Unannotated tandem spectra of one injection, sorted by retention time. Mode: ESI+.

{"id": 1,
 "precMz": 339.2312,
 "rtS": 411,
 "moz": [105.0324, 109.0141, 123.1187, 126.9625, 163.0759, 202.0950, 217.0388, 219.2177, 255.8694, 264.1597, 275.2527, 303.3108, 321.1288, 337.1031],
 "rel_int": [39, 29, 27, 28, 41, 33, 52, 27, 26, 27, 26, 31, 27, 1000]}

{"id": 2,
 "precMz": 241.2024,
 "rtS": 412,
 "moz": [107.0851, 109.1004, 111.0792, 121.0998, 123.1154, 125.0937, 135.1159, 139.1108, 149.1315, 153.1268, 163.1464, 167.1417, 205.1936, 223.2046],
 "rel_int": [180, 190, 180, 212, 169, 232, 317, 334, 251, 192, 200, 229, 1000, 449]}

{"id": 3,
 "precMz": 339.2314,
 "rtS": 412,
 "moz": [109.0972, 140.9867, 142.1191, 163.0722, 219.0310, 227.0548, 239.1594, 239.2378, 297.1770, 312.2625, 315.1787, 321.3047, 337.1042, 337.2325],
 "rel_int": [23, 31, 24, 38, 36, 37, 23, 33, 42, 25, 24, 44, 1000, 39]}

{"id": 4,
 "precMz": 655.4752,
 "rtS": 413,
 "moz": [109.1076, 120.9487, 139.0686, 183.0984, 224.2028, 300.1938, 331.1806, 337.1055, 338.1093, 339.1049, 339.2479, 340.2509, 342.2485, 594.2938],
 "rel_int": [81, 81, 75, 81, 81, 81, 133, 412, 282, 120, 1000, 185, 91, 81]}

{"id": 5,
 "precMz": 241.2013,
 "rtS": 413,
 "moz": [97.0620, 121.0634, 121.0996, 123.1153, 125.0921, 133.0968, 135.1178, 139.1106, 149.1304, 153.1269, 163.1483, 167.1418, 205.1931, 223.2037],
 "rel_int": [197, 447, 583, 363, 256, 223, 566, 301, 725, 343, 197, 233, 1000, 569]}

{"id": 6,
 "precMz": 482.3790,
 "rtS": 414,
 "moz": [133.0883, 141.1125, 177.1127, 239.1485, 283.1726, 284.1757, 285.1741, 315.2864, 394.1362, 399.3062, 400.3056, 401.3061, 465.3769, 466.3829],
 "rel_int": [99, 237, 179, 111, 611, 191, 153, 176, 99, 454, 336, 126, 1000, 309]}

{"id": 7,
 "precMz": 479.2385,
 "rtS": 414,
 "moz": [172.1134, 183.2065, 241.1596, 283.1725, 297.2169, 315.2802, 349.2154, 377.3318, 399.3062, 400.3118, 401.3147, 433.1900, 465.3755, 466.3842],
 "rel_int": [75, 73, 137, 193, 88, 83, 68, 90, 1000, 200, 88, 83, 308, 70]}

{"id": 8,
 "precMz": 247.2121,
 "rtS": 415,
 "moz": [95.0449, 103.0742, 117.0879, 121.1017, 131.9546, 153.0880, 159.1303, 191.1789, 229.1685, 229.2134, 230.0090, 230.2189, 232.0730, 245.2185],
 "rel_int": [84, 109, 88, 88, 88, 84, 92, 122, 88, 1000, 97, 302, 92, 101]}

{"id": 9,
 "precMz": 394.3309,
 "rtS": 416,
 "moz": [125.1320, 133.0856, 151.0957, 156.1362, 169.0461, 173.9450, 183.2084, 195.1214, 196.1248, 337.0999, 349.1963, 356.9781, 377.3256, 378.3297],
 "rel_int": [53, 213, 87, 69, 105, 69, 89, 1000, 135, 105, 62, 55, 613, 167]}

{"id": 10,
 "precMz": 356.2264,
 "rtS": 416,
 "moz": [127.1487, 141.1276, 151.1142, 151.1509, 163.0731, 168.9805, 197.2262, 215.1302, 219.9717, 259.2620, 299.9903, 331.3006, 332.2928, 354.0710],
 "rel_int": [296, 296, 284, 272, 1000, 272, 519, 296, 494, 605, 296, 864, 358, 284]}

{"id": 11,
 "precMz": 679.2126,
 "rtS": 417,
 "moz": [109.0618, 147.0772, 232.1187, 251.1779, 337.1050, 338.1042, 339.2520, 365.1333, 366.1366, 367.1469, 383.1773, 540.6202, 645.4282, 677.4858],
 "rel_int": [45, 47, 45, 47, 524, 106, 48, 1000, 223, 45, 63, 45, 45, 47]}

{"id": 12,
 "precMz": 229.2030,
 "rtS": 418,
 "moz": [89.0586, 101.0606, 103.0746, 109.0998, 111.0801, 117.0895, 121.0987, 125.0929, 135.1147, 139.1079, 145.1197, 149.1308, 159.1335, 191.1788],
 "rel_int": [423, 343, 1000, 438, 431, 679, 518, 555, 861, 613, 591, 445, 416, 380]}

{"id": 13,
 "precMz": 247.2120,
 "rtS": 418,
 "moz": [87.0488, 103.0739, 109.1013, 117.0891, 139.1084, 145.1214, 159.1381, 177.1482, 191.1744, 205.1765, 209.1799, 229.2142, 230.2169, 231.2212],
 "rel_int": [31, 109, 51, 147, 41, 50, 89, 44, 38, 67, 42, 1000, 208, 53]}

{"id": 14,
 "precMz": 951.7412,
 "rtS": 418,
 "moz": [267.1644, 268.1651, 285.1724, 286.1758, 303.1822, 304.1854, 321.1931, 495.3723, 496.3723, 513.3828, 514.3859, 532.3976, 723.5822, 724.5732],
 "rel_int": [161, 84, 392, 84, 1000, 86, 113, 326, 88, 137, 171, 68, 130, 88]}

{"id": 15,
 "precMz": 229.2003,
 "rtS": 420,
 "moz": [89.0571, 95.0876, 97.9943, 103.0735, 105.0325, 109.0999, 117.0919, 134.0365, 145.1197, 149.1313, 173.1506, 187.0499, 187.1152, 191.1756],
 "rel_int": [778, 537, 481, 1000, 685, 630, 481, 500, 833, 759, 611, 537, 500, 592]}

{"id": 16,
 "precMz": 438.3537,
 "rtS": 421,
 "moz": [105.0670, 111.1124, 113.1313, 133.0845, 141.1655, 227.2317, 239.1482, 240.1514, 249.1184, 271.2571, 278.0185, 330.1230, 421.3521, 422.3513],
 "rel_int": [66, 77, 71, 390, 74, 117, 601, 134, 85, 128, 71, 71, 1000, 239]}

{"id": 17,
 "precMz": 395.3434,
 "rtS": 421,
 "moz": [105.0364, 117.0678, 131.0865, 133.0872, 137.1318, 145.1006, 159.1150, 177.1110, 195.1215, 255.2084, 271.2599, 337.0979, 377.3233, 378.3272],
 "rel_int": [115, 170, 115, 170, 198, 288, 206, 174, 767, 115, 178, 257, 1000, 237]}

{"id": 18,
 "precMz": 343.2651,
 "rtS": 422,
 "moz": [105.0324, 109.1014, 121.0953, 163.0742, 164.0764, 169.1590, 225.1267, 233.2259, 234.2257, 251.2342, 301.1316, 325.2676, 326.2739, 334.1957],
 "rel_int": [481, 90, 68, 1000, 211, 65, 71, 161, 127, 208, 121, 68, 102, 71]}

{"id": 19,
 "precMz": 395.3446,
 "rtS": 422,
 "moz": [105.0683, 131.0828, 133.0861, 145.1004, 147.1147, 157.1006, 159.1155, 177.1101, 187.1440, 195.1204, 241.1915, 255.2104, 377.3230, 378.3253],
 "rel_int": [256, 225, 370, 446, 218, 166, 454, 180, 166, 644, 201, 201, 1000, 401]}

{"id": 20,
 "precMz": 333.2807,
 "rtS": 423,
 "moz": [105.0330, 105.0549, 149.0586, 150.0611, 151.0959, 153.9925, 163.1472, 192.1833, 223.0257, 249.1374, 279.2034, 297.6778, 317.2007, 317.2574],
 "rel_int": [298, 42, 1000, 159, 109, 39, 40, 39, 42, 40, 39, 44, 40, 45]}

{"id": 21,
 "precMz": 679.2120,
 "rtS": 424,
 "moz": [149.0539, 156.0967, 225.1238, 264.1114, 321.1612, 337.1021, 337.2436, 338.1060, 365.1347, 365.2702, 366.1382, 367.1437, 383.1414, 545.8619],
 "rel_int": [43, 51, 51, 49, 43, 625, 45, 143, 1000, 43, 257, 45, 43, 43]}

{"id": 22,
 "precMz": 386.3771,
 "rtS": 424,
 "moz": [95.0799, 97.0950, 123.1097, 181.1238, 287.1995, 315.2348, 323.1844, 325.2392, 338.3795, 350.3702, 351.4146, 368.3855, 369.3902, 370.3941],
 "rel_int": [90, 94, 99, 124, 94, 124, 94, 103, 99, 142, 94, 1000, 455, 133]}

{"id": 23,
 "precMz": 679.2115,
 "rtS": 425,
 "moz": [124.1201, 157.0993, 222.1594, 225.1161, 337.1039, 337.2740, 338.1083, 349.2636, 365.1338, 366.1362, 367.1427, 396.6785, 677.3496, 677.4774],
 "rel_int": [34, 29, 29, 28, 474, 28, 77, 29, 1000, 237, 95, 32, 37, 31]}

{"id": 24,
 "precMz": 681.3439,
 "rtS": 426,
 "moz": [227.0219, 331.2767, 337.1028, 338.1067, 350.2583, 350.7513, 353.2650, 354.2652, 365.1349, 366.1394, 367.1444, 426.2592, 515.3979, 677.3530],
 "rel_int": [35, 57, 425, 147, 56, 36, 451, 59, 1000, 300, 56, 35, 56, 35]}

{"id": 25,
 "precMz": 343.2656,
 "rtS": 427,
 "moz": [105.0318, 108.9871, 117.0673, 119.0821, 137.1317, 163.0745, 164.0777, 195.0963, 211.1683, 213.0678, 233.2228, 245.1893, 313.1940, 324.3074],
 "rel_int": [302, 59, 74, 62, 120, 1000, 130, 89, 71, 74, 120, 65, 62, 62]}

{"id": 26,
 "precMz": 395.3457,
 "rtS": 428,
 "moz": [91.0527, 95.0850, 105.0676, 111.1145, 128.0617, 131.0836, 133.1000, 145.0991, 146.1010, 159.1156, 161.1328, 199.1452, 241.1913, 255.2095],
 "rel_int": [487, 309, 401, 358, 327, 407, 728, 1000, 333, 914, 537, 358, 487, 333]}

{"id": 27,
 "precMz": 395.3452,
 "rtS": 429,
 "moz": [105.0691, 131.0844, 133.1017, 145.0988, 159.1159, 173.1289, 174.1340, 213.1596, 241.1953, 247.2412, 275.2715, 283.2433, 287.2753, 301.2885],
 "rel_int": [385, 318, 463, 1000, 958, 344, 313, 307, 287, 276, 490, 375, 313, 396]}

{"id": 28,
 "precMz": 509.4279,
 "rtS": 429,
 "moz": [121.0986, 135.1157, 163.1444, 181.1572, 199.1663, 219.2104, 220.2132, 237.2187, 238.2239, 239.2301, 255.2288, 256.2343, 473.4341, 507.3289],
 "rel_int": [162, 150, 103, 99, 167, 416, 211, 1000, 301, 141, 655, 181, 214, 157]}

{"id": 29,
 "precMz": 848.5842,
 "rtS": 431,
 "moz": [97.0990, 161.0688, 223.1295, 285.2911, 293.1738, 329.1953, 337.1032, 365.1309, 379.2221, 427.2065, 507.3394, 541.1523, 751.5207, 831.5931],
 "rel_int": [511, 533, 511, 578, 756, 934, 511, 533, 578, 1000, 511, 533, 778, 689]}

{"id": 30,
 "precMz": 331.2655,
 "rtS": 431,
 "moz": [95.0856, 105.0328, 109.1000, 111.1149, 123.1150, 137.1293, 149.0575, 150.0626, 165.1607, 221.2262, 239.2349, 257.2459, 313.2718, 314.2747],
 "rel_int": [151, 148, 212, 61, 151, 112, 1000, 132, 61, 77, 600, 159, 872, 288]}

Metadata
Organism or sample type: Homo sapiens
Instrument: maXis
Preparation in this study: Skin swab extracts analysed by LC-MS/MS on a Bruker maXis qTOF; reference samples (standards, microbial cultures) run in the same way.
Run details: material: skin swab
Project: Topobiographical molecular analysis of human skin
